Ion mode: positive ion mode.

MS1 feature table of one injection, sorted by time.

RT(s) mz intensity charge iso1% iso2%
675 154.990 1.5e5 - - -
675 200.201 1.2e5 1 8 -
675 143.040 1.2e5 - - -
675 402.358 8.8e4 1 18 -
677 158.154 1.1e5 - - -
677 406.272 7.5e4 1 16 5
677 350.305 6.6e4 1 16 -
677 390.298 6.3e4 1 16 -
678 118.086 9.0e4 - - -
679 102.034 1.8e5 - - -
682 280.263 1.1e5 1 19 -
682 320.256 3.1e4 1 13 -
683 336.230 2.6e4 1 14 -
684 102.034 1.8e5 - - -
684 412.209 4.3e4 1 13 -
688 487.282 3.1e4 1 28 -
691 154.990 1.5e5 - - -
691 110.020 7.6e4 - - -
692 307.227 6.4e4 1 14 -
692 363.193 3.0e4 1 15 -
693 325.237 6.1e4 1 15 -
694 207.174 1.3e5 1 12 -
694 100.076 9.4e4 - - -
694 284.331 5.7e4 1 16 -
696 406.272 1.4e5 1 21 4
696 350.305 5.0e4 1 20 -
698 390.298 8.9e4 1 17 -
698 368.316 6.1e4 1 16 -
699 154.990 1.3e5 - - -
700 158.154 1.1e5 - - -
701 332.331 3.1e4 1 14 -
704 102.034 1.6e5 - - -
706 226.217 2.0e5 1 13 -
706 158.154 1.3e5 - - -
707 267.172 2.1e5 1 11 -
707 265.216 3.4e4 1 16 -
710 316.285 1.4e5 1 14 -
710 100.076 9.5e4 - - -
710 334.214 5.0e4 1 15 5
711 118.086 8.4e4 - - -
